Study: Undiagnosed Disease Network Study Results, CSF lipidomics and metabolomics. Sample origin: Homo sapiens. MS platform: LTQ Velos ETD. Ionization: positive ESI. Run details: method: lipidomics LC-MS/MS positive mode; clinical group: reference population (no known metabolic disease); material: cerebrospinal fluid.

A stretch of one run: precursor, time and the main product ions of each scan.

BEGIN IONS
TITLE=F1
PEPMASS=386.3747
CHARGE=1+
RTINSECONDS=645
369.2964 100
368.2291 41
351.2858 16
331.2571 16
327.2290 10
326.3796 18
323.1583 11
255.2078 12
212.1383 8
181.1617 8
END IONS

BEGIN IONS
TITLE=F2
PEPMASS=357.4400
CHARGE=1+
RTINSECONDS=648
357.4396 100
357.3600 1
357.3451 1
357.3022 2
357.1485 7
356.4339 14
356.3517 1
356.2931 3
END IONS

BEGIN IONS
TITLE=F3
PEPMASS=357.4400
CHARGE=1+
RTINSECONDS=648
340.1902 35
339.1850 100
325.3076 15
321.1033 17
311.2967 19
297.2387 29
227.1061 18
209.2082 24
169.0565 16
113.1172 17
END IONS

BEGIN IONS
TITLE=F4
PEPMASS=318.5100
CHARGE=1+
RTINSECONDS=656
316.1957 56
270.8829 32
202.1790 50
198.1967 37
140.0872 88
121.1284 100
106.1416 49
END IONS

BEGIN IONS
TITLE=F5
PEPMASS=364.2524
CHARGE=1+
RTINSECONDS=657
345.2247 34
323.2262 100
234.2120 35
210.1081 37
203.0531 74
185.0426 41
123.0809 40
114.0680 33
111.0807 39
97.0638 34
END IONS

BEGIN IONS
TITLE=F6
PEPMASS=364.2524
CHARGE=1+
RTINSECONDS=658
347.2613 23
346.3470 21
345.3278 5
341.2505 11
329.2661 7
323.2340 100
307.2058 6
305.2009 7
301.0463 4
123.1265 4
END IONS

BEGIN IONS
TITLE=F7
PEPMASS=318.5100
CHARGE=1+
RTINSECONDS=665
301.3106 57
300.3293 58
265.2987 25
254.3211 37
192.2397 47
191.1954 56
140.1803 43
137.0718 100
118.0829 26
108.0484 87
END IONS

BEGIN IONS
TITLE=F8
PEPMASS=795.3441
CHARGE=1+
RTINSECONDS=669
737.2850 11
709.3181 7
547.1879 7
437.1413 100
381.0764 8
316.3276 7
217.9802 5
END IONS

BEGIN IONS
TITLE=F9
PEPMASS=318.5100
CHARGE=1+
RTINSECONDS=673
301.9501 6
301.2482 10
297.2513 5
276.1040 7
191.2450 15
187.1512 5
159.0214 5
157.1385 8
107.9827 8
95.1231 100
END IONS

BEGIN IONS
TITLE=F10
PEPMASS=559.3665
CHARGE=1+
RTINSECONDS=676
542.3878 55
541.4734 100
540.7375 23
515.1499 21
501.3056 28
499.5690 13
473.8994 15
471.3735 15
313.2522 14
293.1187 13
END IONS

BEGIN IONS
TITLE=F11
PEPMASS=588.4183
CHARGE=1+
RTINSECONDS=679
571.3646 100
570.4004 97
569.6841 49
553.2418 45
551.9377 40
530.2857 23
529.1696 42
528.2024 88
503.2217 47
501.4754 69
END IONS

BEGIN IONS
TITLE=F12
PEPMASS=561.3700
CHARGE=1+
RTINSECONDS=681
544.4108 15
543.4316 43
542.7166 19
505.2213 34
504.1831 33
503.2850 21
502.3249 84
501.2253 100
463.2272 23
361.3370 15
END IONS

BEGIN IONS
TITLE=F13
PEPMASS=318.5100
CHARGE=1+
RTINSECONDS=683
316.3853 35
301.2630 92
299.6833 33
283.3413 58
230.2549 31
159.1843 37
157.1238 100
149.1786 63
112.1283 40
109.1176 47
END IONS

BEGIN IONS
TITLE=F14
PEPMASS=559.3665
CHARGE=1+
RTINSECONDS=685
542.3785 3
541.5294 8
540.8890 3
523.4109 4
515.2208 2
504.3190 2
503.2067 100
501.2249 2
499.3049 5
313.1511 2
END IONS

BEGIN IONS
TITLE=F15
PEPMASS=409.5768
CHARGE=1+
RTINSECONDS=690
400.6838 6
391.3600 41
376.6826 15
351.1389 9
350.2030 5
349.3457 44
153.1240 11
138.1254 76
121.1195 5
109.1062 100
END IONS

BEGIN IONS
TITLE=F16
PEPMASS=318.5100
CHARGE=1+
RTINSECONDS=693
301.2162 38
300.3278 16
282.3034 7
261.2652 8
156.8781 19
137.1431 7
134.1492 7
124.1009 9
111.1478 100
97.1277 10
END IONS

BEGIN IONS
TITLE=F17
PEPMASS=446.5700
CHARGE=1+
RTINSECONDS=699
147.0912 100
128.0748 10
105.0764 4
104.1110 9
END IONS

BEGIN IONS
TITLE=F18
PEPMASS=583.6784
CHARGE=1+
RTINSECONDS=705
574.5912 36
566.4224 61
565.3004 100
551.5148 35
547.2360 66
525.5253 89
523.2275 91
499.1262 38
455.2477 43
219.1605 98
END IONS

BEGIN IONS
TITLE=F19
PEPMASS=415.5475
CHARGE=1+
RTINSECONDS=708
116.0642 2
115.0815 100
END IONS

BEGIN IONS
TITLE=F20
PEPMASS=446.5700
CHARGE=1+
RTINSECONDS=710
430.1504 6
429.2668 29
428.2493 7
411.2048 9
402.7425 4
391.1372 7
387.2742 8
147.0492 100
128.1104 12
104.1268 8
END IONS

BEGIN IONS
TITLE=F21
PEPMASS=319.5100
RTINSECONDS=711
301.3018 100
263.2998 8
235.2876 8
205.1731 8
137.1317 11
135.1118 8
123.1001 13
109.1127 13
95.0953 13
81.0895 10
END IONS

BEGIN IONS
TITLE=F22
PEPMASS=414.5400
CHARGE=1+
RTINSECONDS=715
397.3368 2
302.1272 3
301.2140 2
115.0630 100
114.0628 4
END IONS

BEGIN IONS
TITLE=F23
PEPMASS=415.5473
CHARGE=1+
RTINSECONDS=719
172.1971 2
116.0572 10
115.0803 100
END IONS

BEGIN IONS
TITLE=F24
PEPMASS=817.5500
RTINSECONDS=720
800.6035 3
799.6335 1
757.3520 1
688.2908 23
670.3547 2
632.2545 100
614.3510 2
576.2143 65
219.1347 8
217.1108 1
END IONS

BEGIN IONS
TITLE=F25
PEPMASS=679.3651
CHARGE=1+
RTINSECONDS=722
662.4691 100
661.4203 48
619.1040 33
603.4940 14
597.2054 15
594.2617 15
588.6744 13
549.3094 18
489.0931 17
371.2980 11
END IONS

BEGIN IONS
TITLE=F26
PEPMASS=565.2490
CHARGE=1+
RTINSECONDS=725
565.2420 9
547.3730 2
509.1661 100
453.1206 7
335.1474 18
279.0816 5
271.1966 10
243.1696 1
241.1685 5
215.0858 4
END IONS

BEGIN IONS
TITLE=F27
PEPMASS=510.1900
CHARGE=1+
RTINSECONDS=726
510.1904 19
454.1274 14
398.0617 3
313.0958 3
280.1184 6
239.0765 83
238.0804 32
237.0800 100
224.0556 13
223.0524 14
END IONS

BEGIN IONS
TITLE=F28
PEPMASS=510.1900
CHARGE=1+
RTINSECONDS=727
493.3604 1
461.8393 2
461.1385 100
460.3541 6
454.0901 11
453.1215 2
313.1445 2
239.0580 11
238.0990 4
237.0884 13
END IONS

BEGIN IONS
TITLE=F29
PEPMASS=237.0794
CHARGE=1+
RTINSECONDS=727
220.1385 14
219.1309 100
201.2305 11
191.2052 20
179.1185 19
177.1173 8
163.1125 7
123.1292 9
109.1162 12
104.1283 33
END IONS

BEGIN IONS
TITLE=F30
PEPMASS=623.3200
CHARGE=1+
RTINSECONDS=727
623.3179 100
511.1923 1
435.1610 12
434.1591 12
433.1546 4
379.0982 1
378.0959 1
244.9972 2
148.1209 1
147.1173 2
END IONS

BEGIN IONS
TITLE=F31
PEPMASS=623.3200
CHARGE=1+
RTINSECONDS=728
567.2141 100
566.2728 23
511.1515 28
510.1773 14
337.1766 7
336.1452 8
335.1613 6
273.1744 7
272.1685 7
271.1870 6
END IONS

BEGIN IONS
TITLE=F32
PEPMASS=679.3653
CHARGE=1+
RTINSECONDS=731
662.4240 100
661.4546 67
635.3350 16
621.6458 20
620.8964 13
619.3295 23
614.8005 11
549.3539 10
507.0562 11
343.1365 12
END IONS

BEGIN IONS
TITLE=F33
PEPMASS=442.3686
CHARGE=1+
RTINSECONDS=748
425.3202 100
424.2806 53
399.1246 21
384.1887 29
383.2090 40
382.2903 42
369.1783 70
357.0302 50
313.2439 41
122.1373 21
END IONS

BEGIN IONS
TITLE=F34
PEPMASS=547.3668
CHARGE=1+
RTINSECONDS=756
527.2538 6
504.5734 7
437.1512 6
366.3622 6
265.9531 6
227.2130 39
225.1004 7
224.1846 7
210.1859 100
122.0856 6
END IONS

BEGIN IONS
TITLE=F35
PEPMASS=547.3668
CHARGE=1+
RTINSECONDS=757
530.4289 100
529.3951 63
512.1605 5
511.1072 6
502.8876 8
489.2709 22
487.1777 25
463.0236 6
417.3076 6
210.1925 48
END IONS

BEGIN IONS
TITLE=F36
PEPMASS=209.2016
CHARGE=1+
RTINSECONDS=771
191.1235 100
182.2190 32
167.1785 30
163.1385 7
153.1082 18
152.1812 20
151.1948 13
149.0166 44
139.1261 23
100.1241 8
END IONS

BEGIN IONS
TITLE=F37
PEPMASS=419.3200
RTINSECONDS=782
401.3319 16
293.1005 42
289.1576 13
275.0792 100
261.0555 18
141.1600 14
127.0777 80
113.0611 13
85.0637 28
71.0697 13
END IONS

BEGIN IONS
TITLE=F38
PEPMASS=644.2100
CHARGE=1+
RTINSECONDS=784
627.4703 18
609.3018 15
595.1003 100
579.1894 6
447.1851 13
373.1303 26
372.0783 10
371.0461 14
357.1054 11
223.0398 9
END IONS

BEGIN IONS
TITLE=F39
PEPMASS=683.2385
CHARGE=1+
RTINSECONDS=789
674.2853 56
666.4109 31
665.4041 100
627.2608 38
625.2190 71
623.2966 76
622.6829 30
607.4399 24
598.1587 47
553.4199 66
END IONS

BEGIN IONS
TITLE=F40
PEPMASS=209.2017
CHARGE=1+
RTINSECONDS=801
209.2018 40
192.0907 8
191.1440 100
182.2182 29
167.1400 38
163.2002 7
152.2003 17
151.1012 13
149.0642 43
139.1369 18
END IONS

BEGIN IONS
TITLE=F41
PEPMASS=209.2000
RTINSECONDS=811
192.2306 17
191.1653 100
177.2086 5
167.1171 40
163.1698 12
153.1604 7
151.1667 10
149.1100 54
139.1343 19
100.1087 10
END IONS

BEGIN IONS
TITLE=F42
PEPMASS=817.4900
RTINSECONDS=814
800.6486 2
799.6194 4
609.3245 1
575.5016 5
557.4556 27
547.2870 3
535.4741 30
283.0056 100
264.9746 3
203.0171 1
END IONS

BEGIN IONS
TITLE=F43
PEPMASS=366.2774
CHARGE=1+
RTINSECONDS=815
366.2732 24
349.2505 7
348.2148 20
324.2351 4
308.1714 5
307.1640 4
229.2345 15
211.1612 28
121.0738 100
89.0973 5
END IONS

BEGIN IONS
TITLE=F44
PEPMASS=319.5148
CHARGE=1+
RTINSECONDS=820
303.3785 29
302.2728 59
301.2525 100
275.1077 15
259.1656 15
219.2524 16
191.2032 22
175.1914 16
157.1615 15
151.1403 21
END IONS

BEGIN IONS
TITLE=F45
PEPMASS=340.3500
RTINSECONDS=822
323.3280 80
322.3519 100
321.6707 7
305.3217 40
304.3431 55
283.3430 4
269.2630 5
255.2676 5
241.2426 4
227.2143 5
END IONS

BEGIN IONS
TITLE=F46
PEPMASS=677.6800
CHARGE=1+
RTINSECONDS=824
341.0100 1
340.3306 52
339.3602 100
338.3330 52
323.3930 3
322.3238 2
321.3666 2
304.2688 2
END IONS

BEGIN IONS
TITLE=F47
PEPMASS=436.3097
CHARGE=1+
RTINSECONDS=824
436.3111 85
394.3001 18
376.2896 100
98.9754 4
END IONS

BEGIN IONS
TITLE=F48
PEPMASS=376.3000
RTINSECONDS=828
376.4544 1
376.4106 1
376.3868 1
376.3667 1
376.2895 100
376.1898 1
376.1669 1
376.1451 1
376.1235 1
375.2777 17
END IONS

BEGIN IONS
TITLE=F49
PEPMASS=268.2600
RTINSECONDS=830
251.2219 100
250.3040 4
233.2397 62
212.0524 4
198.1638 4
177.1782 3
170.1721 4
151.1670 3
149.1426 4
128.1644 3
END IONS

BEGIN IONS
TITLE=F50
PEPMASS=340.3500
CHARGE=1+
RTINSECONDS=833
323.3584 100
322.3733 17
305.3361 48
270.3240 3
269.2536 2
256.2558 3
227.2779 2
200.1952 2
199.2385 3
95.1262 2
END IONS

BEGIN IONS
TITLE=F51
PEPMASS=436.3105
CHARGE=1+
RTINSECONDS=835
436.3113 83
394.3002 19
376.2897 100
98.9754 3
END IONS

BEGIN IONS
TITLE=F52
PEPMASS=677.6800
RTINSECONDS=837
661.5475 100
660.5102 25
659.4873 51
619.2748 17
617.6536 16
593.0392 24
592.2276 22
547.3676 13
340.3614 19
339.4185 37
END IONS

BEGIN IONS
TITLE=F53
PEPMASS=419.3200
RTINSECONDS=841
401.3223 8
293.1150 21
289.1745 5
275.0626 100
261.1153 6
149.0086 25
141.1074 4
127.1031 46
85.1149 13
71.0275 5
END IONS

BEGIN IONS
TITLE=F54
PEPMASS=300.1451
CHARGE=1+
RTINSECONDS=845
283.2056 100
282.1762 46
272.0704 7
265.1250 14
242.0780 6
241.0366 19
240.1992 15
237.0598 6
226.1275 7
212.1440 10
END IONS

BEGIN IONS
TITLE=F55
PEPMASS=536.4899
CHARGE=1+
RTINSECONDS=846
527.4482 9
519.3497 57
518.3352 11
503.0715 4
493.0262 4
477.2747 6
379.2413 100
273.1848 4
239.1268 40
133.0341 4
END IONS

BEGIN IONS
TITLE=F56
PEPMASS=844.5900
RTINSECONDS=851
827.7504 16
826.7893 20
826.0261 15
788.4299 100
759.6346 18
644.3354 20
626.1062 36
581.0125 17
566.1877 13
408.3087 39
END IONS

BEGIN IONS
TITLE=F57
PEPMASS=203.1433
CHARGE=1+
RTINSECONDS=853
201.1690 5
188.2298 4
185.1989 56
175.1712 100
170.2146 10
161.8272 9
160.9876 70
159.1835 14
143.1638 60
123.1650 6
END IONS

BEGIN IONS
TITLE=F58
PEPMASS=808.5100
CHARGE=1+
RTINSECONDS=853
808.5159 100
590.3483 10
589.3455 11
588.3433 3
372.1805 5
371.1779 16
370.1748 15
241.1569 4
219.1749 4
152.0071 9
END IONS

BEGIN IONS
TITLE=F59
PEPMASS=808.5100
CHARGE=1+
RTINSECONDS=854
590.3958 64
589.4356 100
588.4264 37
372.2106 10
371.2103 37
370.2002 37
242.1743 4
241.1975 7
END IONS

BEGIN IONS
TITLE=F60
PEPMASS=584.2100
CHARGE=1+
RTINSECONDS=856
313.0962 6
312.0987 3
311.0988 6
239.0765 54
238.0807 32
237.0800 100
163.0602 2
END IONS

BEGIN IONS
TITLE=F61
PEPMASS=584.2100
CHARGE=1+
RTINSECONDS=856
535.7543 2
535.0934 100
534.3250 15
533.3000 2
373.0403 5
371.0684 2
313.0591 2
239.0316 11
238.0561 8
237.0365 18
END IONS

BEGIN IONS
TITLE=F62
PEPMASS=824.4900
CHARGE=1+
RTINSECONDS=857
807.5782 7
806.5386 13
768.5115 19
767.3760 11
739.1711 9
606.3389 100
605.3389 72
604.3367 27
519.3396 8
388.1768 10
END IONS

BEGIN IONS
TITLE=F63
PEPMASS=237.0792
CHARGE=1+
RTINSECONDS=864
220.1906 12
219.1211 100
218.2346 11
201.2005 9
179.2175 22
176.9931 17
172.1523 10
152.1968 8
138.1588 10
104.0768 39
END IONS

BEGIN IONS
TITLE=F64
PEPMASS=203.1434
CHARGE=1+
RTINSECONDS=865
200.0760 2
188.1797 2
185.2090 18
162.1119 5
161.1512 17
159.1187 6
147.1792 5
145.1921 3
143.1271 100
121.1408 2
END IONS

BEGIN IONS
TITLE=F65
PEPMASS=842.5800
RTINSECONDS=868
824.8620 96
807.1875 43
806.1842 44
798.9149 66
784.3751 47
783.3492 100
782.1967 87
757.8839 93
756.9508 77
529.9938 55
END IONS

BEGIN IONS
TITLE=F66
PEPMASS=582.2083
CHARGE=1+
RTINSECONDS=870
565.4067 4
564.4159 2
563.4717 2
533.0774 100
525.1970 2
522.2974 2
521.2030 2
371.0642 9
311.0496 4
237.0066 31
END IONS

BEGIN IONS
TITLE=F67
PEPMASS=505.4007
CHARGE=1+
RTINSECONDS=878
497.4611 32
496.8165 100
488.3502 45
487.2653 73
469.4289 18
447.1765 37
445.1675 30
420.9380 18
408.3091 18
407.3008 47
END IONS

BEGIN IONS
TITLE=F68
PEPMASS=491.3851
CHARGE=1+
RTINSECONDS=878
371.1614 3
357.1487 1
250.7525 1
191.1124 12
190.1089 100
174.1494 2
164.9207 4
156.1397 2
109.1008 2
95.0857 1
END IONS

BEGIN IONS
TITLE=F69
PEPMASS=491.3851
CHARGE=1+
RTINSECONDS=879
482.8484 35
474.3034 20
473.3448 74
456.2834 15
455.3036 17
433.2462 32
431.2499 24
403.3875 11
191.1920 19
190.0996 100
END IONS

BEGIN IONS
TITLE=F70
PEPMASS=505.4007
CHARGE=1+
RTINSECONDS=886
497.0482 100
488.4406 31
487.4139 70
470.4257 8
469.1831 9
447.1290 11
445.3558 21
431.3580 16
420.9897 9
407.4099 9
END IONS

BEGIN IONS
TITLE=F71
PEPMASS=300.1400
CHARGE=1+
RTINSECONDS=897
283.2063 100
282.1227 28
273.3099 7
264.2628 10
259.1969 3
254.2719 7
242.1928 7
241.0964 13
240.0976 12
212.1128 11
END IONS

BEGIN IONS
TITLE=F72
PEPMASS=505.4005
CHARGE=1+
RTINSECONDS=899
496.8700 100
488.3422 37
487.2511 45
470.3826 16
461.1967 22
447.1020 19
446.0593 12
445.0860 14
421.2780 11
391.3142 10
END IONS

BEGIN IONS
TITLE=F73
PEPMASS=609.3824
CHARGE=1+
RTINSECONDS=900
592.3919 71
591.2077 100
553.4534 29
550.9711 52
549.2917 99
521.2827 28
509.3481 28
475.1934 97
419.2134 88
363.1840 30
END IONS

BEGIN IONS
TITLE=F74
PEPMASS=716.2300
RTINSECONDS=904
429.0896 31
371.1024 15
359.0294 21
355.0705 100
341.0184 34
299.0621 12
285.0105 11
281.0515 17
237.0798 45
223.0644 12
END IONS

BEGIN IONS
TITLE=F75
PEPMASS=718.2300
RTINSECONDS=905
431.0858 44
361.0273 29
359.0310 33
357.0688 100
356.0714 69
355.0707 96
343.0163 39
341.0180 42
239.0759 22
237.0798 70
END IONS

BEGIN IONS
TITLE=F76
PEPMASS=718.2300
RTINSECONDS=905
683.2054 41
669.0614 100
447.1132 21
446.1218 10
445.1384 10
431.0625 30
430.0982 13
429.1158 13
373.0702 11
371.1165 9
END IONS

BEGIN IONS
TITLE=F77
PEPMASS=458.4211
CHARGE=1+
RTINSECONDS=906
458.4264 100
441.3430 3
440.4287 4
386.4107 1
373.1114 1
325.3392 36
174.1503 24
156.1336 3
END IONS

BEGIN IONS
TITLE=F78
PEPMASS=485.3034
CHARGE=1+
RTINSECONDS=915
425.1830 80
353.1957 75
325.1611 53
256.2641 93
253.1434 65
239.1278 52
195.0996 76
181.0840 100
164.9219 64
123.0419 79
END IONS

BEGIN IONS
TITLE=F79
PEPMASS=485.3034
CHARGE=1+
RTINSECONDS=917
485.3045 100
468.3532 7
467.3148 25
466.6809 5
427.2210 11
425.1495 17
424.3431 4
397.1800 5
359.2274 7
353.2129 4
END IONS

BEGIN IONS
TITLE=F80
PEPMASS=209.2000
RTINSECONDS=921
192.2365 17
191.0899 100
182.1718 51
167.1045 44
152.1917 35
149.0396 57
139.1546 28
135.1252 7
124.1176 8
113.1046 6
END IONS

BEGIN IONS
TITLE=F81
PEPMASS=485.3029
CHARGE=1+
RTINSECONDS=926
476.1649 18
468.2495 40
467.3275 100
466.7038 24
427.2191 26
426.4309 20
425.1867 92
397.2381 30
359.3194 40
353.2926 25
END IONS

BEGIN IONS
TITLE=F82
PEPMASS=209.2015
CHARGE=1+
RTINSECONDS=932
192.2313 13
191.1191 100
182.1880 34
167.0415 33
153.1662 7
152.1378 23
151.1691 8
149.1231 38
139.1421 21
100.0920 10
END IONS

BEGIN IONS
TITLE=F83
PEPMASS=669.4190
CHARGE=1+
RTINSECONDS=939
660.8345 15
651.4762 28
611.3794 100
610.7595 20
609.5968 18
608.9203 16
595.3898 12
593.3256 13
581.4564 14
539.3455 13
END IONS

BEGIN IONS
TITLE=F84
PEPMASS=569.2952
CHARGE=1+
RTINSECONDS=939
513.2332 15
457.1704 100
401.1076 19
345.0450 1
END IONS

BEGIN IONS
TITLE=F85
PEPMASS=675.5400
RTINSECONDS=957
657.5778 11
184.0488 100
END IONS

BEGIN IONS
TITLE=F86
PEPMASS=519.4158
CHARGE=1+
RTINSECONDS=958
513.8014 12
502.4433 47
501.4039 100
475.1604 12
461.3421 49
460.1564 17
459.2062 54
437.1858 16
435.1407 12
361.3773 11
END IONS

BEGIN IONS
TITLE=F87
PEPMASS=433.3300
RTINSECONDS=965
433.3363 75
415.2874 27
307.1663 20
293.1781 28
289.0950 83
275.0850 100
148.9914 26
141.1315 86
127.1019 64
85.1169 40
END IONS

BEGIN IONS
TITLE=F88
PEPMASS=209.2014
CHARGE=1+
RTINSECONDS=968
192.1581 20
191.0995 100
181.1697 10
167.1281 44
153.1837 10
151.0227 9
149.0289 60
139.0947 33
124.1550 10
123.1271 4
END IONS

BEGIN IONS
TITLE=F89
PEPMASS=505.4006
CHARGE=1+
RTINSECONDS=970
497.4687 51
496.8011 100
488.3352 58
487.3465 83
470.1020 14
469.3475 22
461.2903 21
447.2570 32
445.2105 43
429.3292 12
END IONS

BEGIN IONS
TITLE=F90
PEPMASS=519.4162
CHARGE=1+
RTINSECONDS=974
513.5283 15
502.3659 16
501.4591 100
483.2339 31
461.0122 70
459.2464 59
445.3358 13
435.0959 15
401.4691 12
387.2248 18
END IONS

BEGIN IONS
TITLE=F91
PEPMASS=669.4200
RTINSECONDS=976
669.4276 43
651.4137 9
613.2595 4
611.4158 100
609.3149 5
584.0602 4
555.6414 6
545.8723 4
539.3625 5
481.4993 5
END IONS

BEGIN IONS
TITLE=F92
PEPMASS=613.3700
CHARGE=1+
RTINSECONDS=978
613.3690 3
557.3098 25
556.3073 5
501.2474 100
500.2439 48
499.2424 5
445.1841 10
444.1807 7
443.1773 1
END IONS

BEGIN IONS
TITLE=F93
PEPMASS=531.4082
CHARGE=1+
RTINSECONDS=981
513.4070 49
363.2536 1
345.8356 3
345.2253 100
291.2086 31
273.2105 43
255.2537 1
185.2342 4
167.1949 4
123.0484 2
END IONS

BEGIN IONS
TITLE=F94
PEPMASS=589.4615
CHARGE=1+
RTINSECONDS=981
554.8524 8
500.0435 8
412.0699 7
401.8988 8
369.0274 7
341.7518 8
291.2286 10
223.0139 7
133.0860 17
105.0005 100
END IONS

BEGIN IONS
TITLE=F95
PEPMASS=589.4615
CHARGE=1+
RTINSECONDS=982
572.4174 2
571.2368 4
557.3498 1
545.4266 2
531.3877 100
530.1022 2
529.2604 4
505.1984 1
469.2203 2
385.2430 1
END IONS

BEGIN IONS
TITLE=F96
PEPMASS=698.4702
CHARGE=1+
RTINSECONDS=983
681.4728 15
680.4871 9
638.6097 5
613.1740 7
611.3546 100
610.1777 3
553.2804 6
425.4691 3
402.3478 3
311.2422 4
END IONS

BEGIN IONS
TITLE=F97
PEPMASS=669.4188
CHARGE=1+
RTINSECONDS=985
651.6542 13
611.3993 100
581.4336 13
565.2051 7
515.0602 8
443.4552 11
435.3235 10
428.2092 9
427.2185 7
195.1627 7
END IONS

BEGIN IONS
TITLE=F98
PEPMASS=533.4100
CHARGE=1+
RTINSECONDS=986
515.3077 87
347.1879 100
346.2195 38
345.2147 17
293.1295 27
292.1534 13
291.1667 10
275.1370 38
274.1437 16
273.1284 14
END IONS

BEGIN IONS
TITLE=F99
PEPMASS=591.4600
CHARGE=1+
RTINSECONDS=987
582.5778 11
574.4150 48
573.3586 54
533.4730 100
532.4849 46
531.5805 6
526.6325 7
365.2388 6
363.0872 10
351.1111 6
END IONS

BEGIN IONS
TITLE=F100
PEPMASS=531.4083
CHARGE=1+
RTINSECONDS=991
513.4135 55
363.3012 1
345.2638 100
291.1836 30
273.2189 43
167.2126 5
125.1262 3
122.9819 2
111.1243 10
97.1355 2
END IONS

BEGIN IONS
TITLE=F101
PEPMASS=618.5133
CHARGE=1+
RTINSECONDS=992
601.3825 15
600.3887 29
583.3745 9
574.7972 11
561.2079 8
560.2178 8
559.1528 5
558.3514 12
533.2051 9
531.3715 100
END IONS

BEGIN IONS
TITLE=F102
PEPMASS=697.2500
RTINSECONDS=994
680.4677 67
679.3813 100
661.1663 27
653.2704 38
639.3002 61
638.3800 46
637.2491 30
599.4330 37
457.1175 28
401.1789 88
END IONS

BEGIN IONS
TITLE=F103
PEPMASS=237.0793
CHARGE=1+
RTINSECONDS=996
220.1091 14
219.2180 100
201.2234 7
195.2353 9
191.2230 14
179.2073 23
177.1828 15
175.0709 13
172.2029 8
104.0948 40
END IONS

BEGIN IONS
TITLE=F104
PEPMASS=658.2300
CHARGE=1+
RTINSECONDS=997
313.0968 4
312.0996 2
311.0982 5
299.0608 1
283.0485 1
239.0764 41
238.0803 30
237.0798 100
163.0612 7
END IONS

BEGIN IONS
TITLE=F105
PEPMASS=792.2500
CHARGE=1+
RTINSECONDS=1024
757.3911 17
743.1753 100
521.1638 10
505.1675 24
504.1356 13
503.2782 13
447.2220 9
431.1252 11
429.1399 9
184.0482 11
END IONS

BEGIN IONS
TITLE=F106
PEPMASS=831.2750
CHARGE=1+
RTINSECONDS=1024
803.7456 3
711.5474 3
696.1049 3
655.7492 4
652.4714 12
647.4933 5
528.4752 13
185.0781 6
184.0737 100
146.9822 4
END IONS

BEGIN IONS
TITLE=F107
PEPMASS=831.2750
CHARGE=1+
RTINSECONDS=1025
813.5787 20
812.8143 11
772.6318 31
771.5303 100
770.7443 28
749.4143 11
746.1835 14
711.6356 57
647.5060 11
184.1447 22
END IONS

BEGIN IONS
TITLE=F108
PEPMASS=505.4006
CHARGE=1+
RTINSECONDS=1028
497.5545 23
496.8483 85
488.3336 50
487.3394 100
469.3510 20
461.2612 24
447.1531 29
446.1171 21
445.2870 45
421.0296 22
END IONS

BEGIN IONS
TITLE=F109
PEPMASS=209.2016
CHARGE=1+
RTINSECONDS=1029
192.2426 21
191.1353 100
189.9644 3
173.1648 3
167.2163 31
163.1766 7
153.1815 14
151.1657 11
149.0458 47
113.1190 5
END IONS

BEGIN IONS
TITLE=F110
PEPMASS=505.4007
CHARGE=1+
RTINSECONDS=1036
505.3978 100
497.4445 21
496.8209 56
488.3083 30
487.2950 42
461.0384 10
459.4297 6
447.2873 11
445.2156 17
375.2503 6
END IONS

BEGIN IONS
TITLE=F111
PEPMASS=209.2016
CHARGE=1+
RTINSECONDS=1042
192.0846 17
191.0418 100
182.2193 62
167.1185 40
163.2011 11
153.1237 14
152.1338 24
151.1747 10
149.0433 57
124.1446 11
END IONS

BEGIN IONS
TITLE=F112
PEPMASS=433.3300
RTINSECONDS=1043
416.3386 23
415.3101 21
320.9903 9
307.2600 22
293.1563 23
289.1525 97
275.0990 100
149.0190 21
99.1279 18
85.1102 42
END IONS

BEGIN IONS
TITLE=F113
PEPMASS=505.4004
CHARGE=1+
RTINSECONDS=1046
505.3952 100
496.9609 58
488.2862 25
487.3611 46
469.3510 9
447.2892 18
445.3194 8
417.1884 5
375.3685 5
357.0227 5
END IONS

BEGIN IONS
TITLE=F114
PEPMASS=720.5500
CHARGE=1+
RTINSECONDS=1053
703.4455 6
702.4302 7
685.1922 3
662.4526 3
661.3549 4
635.8920 5
635.1263 4
186.0022 13
185.0218 27
183.9940 100
END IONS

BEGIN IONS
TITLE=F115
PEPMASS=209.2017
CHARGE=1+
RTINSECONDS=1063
192.1493 20
191.0838 100
182.1913 59
177.0604 6
167.0642 47
153.1421 12
152.1613 23
151.1567 7
149.0155 77
139.1810 25
END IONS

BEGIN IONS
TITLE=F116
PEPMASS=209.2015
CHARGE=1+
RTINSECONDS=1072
192.1310 19
191.0789 100
182.1869 63
167.0742 53
166.1603 8
153.1001 10
152.1274 29
149.0356 66
139.1171 34
135.1551 11
END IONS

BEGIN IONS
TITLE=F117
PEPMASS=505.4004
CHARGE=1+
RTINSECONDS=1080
497.1600 100
493.9377 13
488.3826 56
487.4640 61
469.7138 15
447.4170 20
445.5349 14
420.1826 10
417.3251 9
371.2734 13
END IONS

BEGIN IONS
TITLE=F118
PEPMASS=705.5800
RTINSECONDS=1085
687.6923 11
686.6852 5
186.0281 11
185.0563 29
184.0485 100
END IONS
